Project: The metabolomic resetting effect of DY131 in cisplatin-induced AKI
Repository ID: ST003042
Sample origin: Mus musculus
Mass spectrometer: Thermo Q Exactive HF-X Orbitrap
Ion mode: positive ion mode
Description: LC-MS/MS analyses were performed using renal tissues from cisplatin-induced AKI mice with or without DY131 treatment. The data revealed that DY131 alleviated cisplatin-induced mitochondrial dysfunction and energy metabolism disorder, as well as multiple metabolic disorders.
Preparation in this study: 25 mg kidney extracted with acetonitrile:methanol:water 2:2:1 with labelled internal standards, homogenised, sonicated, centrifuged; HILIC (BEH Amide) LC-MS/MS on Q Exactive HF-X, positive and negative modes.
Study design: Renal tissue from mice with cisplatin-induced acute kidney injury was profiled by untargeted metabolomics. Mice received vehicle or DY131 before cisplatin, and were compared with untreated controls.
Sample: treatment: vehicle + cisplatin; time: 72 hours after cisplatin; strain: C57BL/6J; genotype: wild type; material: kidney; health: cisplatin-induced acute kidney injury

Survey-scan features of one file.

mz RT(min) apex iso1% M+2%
812.5 3.65 4.6e6 48 15
438.3 3.65 2.1e6 28 -
836.5 3.65 9.3e5 53 24
462.3 3.65 8.7e5 - -
810.5 3.65 7.2e5 50 -
603.5 3.65 6.6e5 - -
546.3 3.66 7.9e5 33 -
524.4 3.68 9.1e7 29 5
522.4 3.68 1.7e7 28 -
510.4 3.69 3.0e6 26 -
784.5 3.69 1.7e6 40 17
575.5 3.69 5.0e5 54 -
1019.7 3.69 4.3e5 - -
520.3 3.71 9.1e6 - -
442.4 3.71 3.2e6 25 29
496.3 3.72 1.9e8 26 4
991.7 3.72 3.1e6 59 -
518.3 3.72 1.7e6 29 -
496.1 3.72 8.7e5 - -
788.5 3.72 7.3e5 47 -
534.3 3.72 6.4e5 27 -
104.1 3.72 5.6e5 - -
508.4 3.74 5.8e6 27 -
494.3 3.74 1.1e6 - -
440.3 3.75 1.7e6 27 -
506.4 3.75 1.0e6 30 -
214.1 3.75 8.0e5 - -
341.3 3.75 5.3e5 - -
483.4 3.77 1.1e7 18 -
480.3 3.77 5.3e6 - -
416.3 3.77 3.3e6 26 -
146.1 3.77 1.5e6 - -
216.1 3.77 1.3e6 11 -
130.1 3.77 9.7e5 - -
504.3 3.77 8.4e5 - -
414.3 3.79 1.1e6 - -
478.3 3.80 6.3e5 - -
454.3 3.82 6.1e6 23 -
466.3 3.82 3.0e6 23 -
468.3 3.82 1.3e6 25 -
412.3 3.82 5.7e5 25 -
313.3 3.82 5.3e5 15 -
111.1 3.83 1.0e6 - -
464.3 3.85 4.2e5 23 -
440.3 3.86 6.1e6 22 3
248.2 3.86 1.3e6 12 5
388.3 3.86 9.7e5 25 -
231.1 3.86 4.6e5 - -
526.4 3.88 4.1e6 28 -
175.1 3.88 2.9e6 5 2
275.1 3.88 4.4e5 - -
155.1 3.89 7.2e5 8 -
129.1 3.91 7.0e5 - -
84.1 3.91 4.7e5 - -
540.4 3.91 4.3e5 - -
116.1 3.94 4.2e6 6 -
110.0 3.94 8.4e5 - -
327.1 3.94 5.9e5 - -
137.0 3.95 2.3e8 5 -
269.1 3.95 3.7e7 10 1
537.2 3.95 1.2e7 24 5
178.1 3.95 1.7e6 11 -
404.1 3.95 1.3e6 21 -
380.1 3.95 8.1e5 9 -
136.6 3.95 5.4e5 - -
137.5 3.95 5.3e5 - -
484.3 3.97 4.7e5 - -
512.3 3.97 4.6e5 - -
291.1 4.00 1.8e6 13 -
307.0 4.00 1.7e6 13 6
559.1 4.00 8.8e5 26 -
141.1 4.01 3.9e6 - -
158.1 4.01 1.3e6 - -
240.1 4.01 9.4e5 17 -
104.1 4.01 4.8e5 - -
136.1 4.03 1.4e7 - -
128.1 4.06 1.0e6 - -
158.1 4.11 1.5e6 - -
146.0 4.14 2.7e6 - -
556.4 4.14 1.5e6 31 -
191.0 4.15 7.8e5 7 4
152.1 4.18 4.2e6 5 -
260.2 4.18 4.3e5 12 -
190.0 4.18 4.3e5 - -
220.1 4.20 2.7e6 12 -
203.1 4.20 1.1e6 12 -
174.0 4.20 5.9e5 - -
316.2 4.26 2.1e6 18 -
250.0 4.28 1.1e6 5 -
134.0 4.28 9.0e5 - -
196.0 4.28 5.2e5 5 8
144.1 4.31 5.6e6 7 -
150.1 4.32 1.1e6 5 -
355.1 4.34 5.2e5 - -
112.1 4.35 1.2e7 4 -
160.1 4.35 3.7e6 8 -
244.1 4.35 9.7e5 9 -
546.3 4.35 7.2e5 25 -
174.1 4.38 6.8e5 9 -
361.3 4.40 1.8e6 24 6
